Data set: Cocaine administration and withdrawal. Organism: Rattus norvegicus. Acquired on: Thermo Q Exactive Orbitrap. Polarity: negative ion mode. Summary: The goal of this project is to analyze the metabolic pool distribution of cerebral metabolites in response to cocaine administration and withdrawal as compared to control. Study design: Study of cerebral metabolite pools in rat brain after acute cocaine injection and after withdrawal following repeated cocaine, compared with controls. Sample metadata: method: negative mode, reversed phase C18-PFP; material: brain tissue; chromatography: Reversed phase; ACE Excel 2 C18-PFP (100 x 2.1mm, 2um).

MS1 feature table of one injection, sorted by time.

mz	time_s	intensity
947.6	335	1.4e4
664.9	335	1.3e4
822.0	335	1.3e4
913.0	335	1.2e4
934.2	335	1.2e4
425.3	335	1.2e4
791.2	335	1.1e4
614.5	335	9.4e3
732.5	335	8.7e3
808.4	335	8.5e3
839.5	335	7.1e3
507.5	335	7.0e3
524.4	335	6.8e3
428.3	335	6.5e3
512.4	335	6.2e3
189.1	335	6.2e3
416.3	335	3.3e4
402.3	335	2.7e4
249.2	335	2.6e4
965.8	335	2.0e4
667.7	335	1.9e4
765.6	335	1.8e4
411.3	335	1.7e4
932.8	335	1.7e4
582.1	335	1.7e4
766.6	335	1.6e4
377.2	335	1.6e4
621.6	335	1.6e4
199.2	335	1.5e4
278.3	335	1.5e4
251.1	335	1.4e4
410.3	335	1.4e4
600.6	335	1.3e4
753.5	335	1.1e4
999.7	335	9.1e3
406.4	335	8.1e3
716.5	335	3.4e4
761.6	335	2.5e4
720.6	335	2.1e4
882.2	335	2.1e4
727.6	335	1.6e4
909.0	335	1.6e4
800.0	335	1.6e4
580.6	335	1.5e4
973.7	335	1.4e4
342.2	335	1.3e4
401.3	335	1.1e4
948.9	335	1.0e4
926.9	335	9.8e3
361.4	335	9.7e3
802.3	335	9.7e3
465.6	335	8.6e3
777.6	335	8.4e3
986.8	335	8.1e3
983.9	335	7.0e3
201.1	335	6.5e3
997.2	335	5.8e3
601.4	336	3.2e4
393.3	336	2.2e4
858.6	336	1.5e4
819.6	336	1.4e4
823.6	336	1.1e4
404.4	336	1.1e4
864.0	336	9.9e3
356.8	336	9.5e3
609.2	336	6.5e3
385.3	336	5.9e3
719.7	336	2.8e4
184.2	336	2.5e4
730.3	336	2.4e4
334.4	336	2.3e4
940.2	336	1.9e4
824.4	336	1.6e4
995.4	336	1.3e4
922.8	336	1.2e4
434.4	336	1.1e4
577.2	336	1.0e4
494.5	336	7.6e3
232.3	336	7.3e3
166.1	336	7.3e3
787.1	336	6.0e3
504.4	336	5.7e3
517.5	337	3.5e4
354.6	337	3.0e4
729.0	337	3.0e4
930.2	337	2.9e4
423.4	337	2.5e4
459.5	337	2.5e4
395.2	337	2.5e4
479.4	337	2.3e4
955.4	337	2.1e4
464.4	337	2.0e4
628.5	337	2.0e4
692.5	337	1.8e4
213.1	337	1.8e4
343.2	337	1.7e4
847.4	337	1.7e4
972.2	337	1.7e4
920.4	337	1.5e4
554.1	337	1.5e4
657.2	337	1.3e4
893.4	337	1.2e4
998.3	337	1.2e4
572.2	337	1.0e4
323.4	337	1.0e4
653.3	337	7.6e3
511.8	337	7.0e3
804.2	337	5.6e3
380.8	337	3.0e4
452.3	337	2.2e4
702.6	337	2.2e4
631.5	337	2.1e4
911.5	337	2.1e4
772.6	337	2.0e4
943.1	337	1.9e4
905.3	337	1.9e4
926.0	337	1.5e4
881.7	337	1.4e4
776.4	337	1.4e4
250.4	337	1.2e4
725.6	337	1.2e4
842.4	337	1.2e4
671.3	337	1.2e4
231.2	337	1.0e4
408.2	337	1.0e4
617.7	337	9.7e3
756.6	337	9.4e3
376.4	337	9.4e3
337.2	337	8.5e3
872.0	337	1.9e4
339.4	337	1.8e4
989.0	337	1.8e4
396.2	337	1.7e4
938.4	337	1.6e4
367.4	337	1.6e4
871.0	337	1.3e4
369.3	337	1.2e4
941.5	337	1.1e4
305.2	337	1.0e4
846.3	337	9.9e3
379.4	337	7.9e3
947.1	337	7.4e3
710.5	337	7.2e3
968.9	337	6.2e3
578.2	338	2.1e4
592.1	338	1.7e4
957.6	338	1.7e4
959.6	338	1.6e4
982.6	338	1.4e4
994.2	338	1.2e4
225.3	338	1.1e4
595.4	338	1.1e4
642.3	338	8.8e3
992.1	338	8.5e3
976.9	338	8.5e3
263.3	338	7.6e3
909.5	338	6.5e3
863.4	338	2.0e4
915.1	338	1.4e4
593.1	338	1.2e4
167.0	338	1.0e4
792.2	338	9.6e3
975.1	338	9.1e3
922.1	338	8.5e3
522.4	338	8.0e3
962.0	338	7.9e3
586.5	338	7.9e3
781.7	338	7.4e3
399.3	338	6.6e3
359.4	339	2.4e4
978.0	339	1.4e4
973.8	339	1.3e4
795.8	339	9.2e3
911.3	339	8.9e3
796.6	339	8.7e3
952.2	339	7.5e3
806.4	339	6.7e3
809.9	339	6.1e3
980.8	339	2.3e4
360.4	339	1.7e4
355.1	339	1.5e4
324.4	339	1.4e4
924.2	339	1.2e4
280.4	339	6.5e3
993.1	340	1.4e4
730.5	340	1.1e4
804.9	340	1.0e4
674.0	340	9.6e3
963.3	340	8.7e3
289.3	340	8.5e3
394.2	340	7.0e3
502.2	340	6.6e3
363.3	340	3.5e4
219.3	340	2.0e4
364.2	340	1.8e4
553.8	340	1.8e4
275.3	340	1.8e4
918.6	340	1.3e4
257.3	340	1.2e4
583.8	340	1.1e4
955.1	340	1.1e4
455.4	340	9.7e3
807.2	340	8.6e3
643.2	340	8.4e3
793.0	340	8.0e3
969.5	340	7.3e3
424.5	340	6.1e3
316.6	340	5.9e3
747.6	340	5.8e3
448.4	340	5.6e3
392.6	340	3.0e4
295.4	340	2.6e4
785.5	340	2.0e4
979.8	340	1.6e4
923.8	340	1.1e4
880.8	340	9.5e3
917.5	340	8.8e3
699.9	340	7.6e3
529.5	340	6.5e3
201.2	340	5.7e3
736.5	341	1.3e4
819.4	341	9.5e3
923.2	341	9.3e3
891.2	341	2.5e4
784.5	341	2.3e4
956.1	341	1.9e4
858.3	341	1.8e4
282.5	341	1.3e4
694.3	341	1.1e4
938.2	341	9.3e3
820.3	341	9.2e3
929.4	341	9.2e3
931.5	341	8.9e3
730.9	341	8.9e3
936.6	341	8.4e3
984.9	341	8.1e3
538.4	341	7.3e3
469.4	341	6.7e3
949.4	341	6.7e3
215.1	341	5.8e3
779.3	341	5.8e3
953.1	342	2.1e4
637.4	342	1.2e4
629.8	342	1.2e4
535.7	342	1.1e4
940.9	342	1.0e4
827.5	342	9.8e3
369.6	342	7.0e3
802.9	342	6.8e3
793.9	342	6.2e3
968.1	342	6.0e3
835.6	342	3.2e4
899.1	342	1.6e4
659.5	342	1.5e4
441.5	342	1.2e4
920.1	342	1.1e4
407.2	342	1.1e4
928.0	342	1.0e4
905.7	342	9.0e3
678.7	342	8.0e3
839.7	342	7.6e3
746.7	342	7.4e3
966.3	342	7.3e3
550.0	342	6.9e3
599.0	342	5.9e3
580.1	343	1.8e4
664.9	343	1.4e4
251.1	343	1.3e4
595.3	343	1.1e4
745.6	343	8.6e3
537.5	343	7.3e3
786.6	343	6.9e3
894.4	343	2.0e4
930.0	343	9.5e3
656.3	343	9.4e3
990.1	343	9.3e3
618.6	343	8.4e3
808.5	343	8.0e3
970.4	343	7.4e3
825.2	343	7.3e3
498.7	343	6.5e3
950.8	343	6.3e3
691.6	344	1.8e4
747.8	344	1.0e4
575.5	344	9.4e3
754.8	344	7.8e3
910.1	344	7.6e3
744.3	344	5.9e3
856.4	344	1.4e4
842.0	344	1.0e4
568.4	344	9.3e3
335.4	344	8.1e3
713.5	344	7.5e3
534.5	344	7.0e3
181.0	344	7.0e3
975.5	344	6.8e3
583.9	344	3.5e4
957.1	344	3.3e4
563.1	344	2.0e4
629.4	344	1.4e4
536.5	344	1.3e4
685.4	344	1.2e4
814.0	344	1.2e4
705.1	344	1.1e4
964.3	344	1.0e4
689.9	344	9.0e3
733.2	344	5.8e3
959.2	345	2.4e4
956.7	345	2.4e4
980.8	345	2.2e4
819.2	345	2.1e4
979.8	345	1.9e4
300.5	345	1.6e4
543.6	345	1.3e4
400.4	345	1.3e4
689.6	345	1.2e4
827.2	345	9.6e3
807.4	345	8.7e3
642.8	345	6.7e3
87.1	345	6.6e3
172.4	345	6.5e3
503.5	345	5.7e3
695.2	345	3.1e4
619.0	345	3.0e4
796.8	345	2.9e4
392.2	345	1.5e4
791.7	345	1.2e4
934.3	345	1.2e4
931.1	345	9.5e3
986.3	345	9.4e3
658.5	345	8.4e3
823.7	345	8.3e3
398.4	345	6.5e3
429.2	345	6.2e3
618.0	346	3.3e4
695.5	346	2.9e4
837.5	346	2.1e4
701.7	346	1.6e4
881.2	346	1.6e4
920.9	346	1.6e4
765.6	346	1.2e4
841.1	346	1.2e4
625.4	346	1.1e4
967.0	346	1.1e4
665.4	346	1.1e4
353.3	346	1.0e4
853.4	346	9.9e3
599.5	346	9.7e3
910.4	346	9.3e3
588.4	346	8.9e3
697.7	346	8.6e3
280.7	346	8.5e3
948.4	346	7.8e3
678.5	346	6.9e3
865.5	346	6.3e3
896.1	346	3.1e4
496.4	346	2.3e4
731.5	346	1.7e4
679.2	346	1.2e4
712.6	346	9.4e3
794.5	346	7.9e3
745.8	346	7.1e3
187.1	346	6.8e3
795.9	347	2.4e4
790.6	347	2.2e4
601.5	347	2.2e4
618.4	347	1.5e4
961.2	347	1.3e4
943.0	347	1.2e4
954.1	347	1.1e4
742.6	347	1.1e4
613.3	347	7.3e3
868.6	347	7.1e3
867.7	347	5.7e3
645.0	347	2.3e4
972.7	347	2.1e4
593.3	347	1.8e4
563.8	347	1.2e4
564.5	347	1.0e4
373.3	347	9.8e3
606.8	347	9.6e3
433.3	347	8.6e3
932.4	347	8.1e3
348.5	347	7.0e3
707.5	347	6.5e3
870.0	347	6.4e3
922.3	347	6.3e3
801.5	347	5.8e3
418.5	347	3.3e4
374.9	347	3.1e4
693.1	347	2.8e4
958.9	347	2.6e4
818.2	347	2.5e4
315.2	347	2.5e4
417.5	347	2.3e4
912.8	347	2.0e4
982.9	347	1.3e4
491.3	347	1.2e4
492.4	347	1.0e4
239.2	347	1.0e4
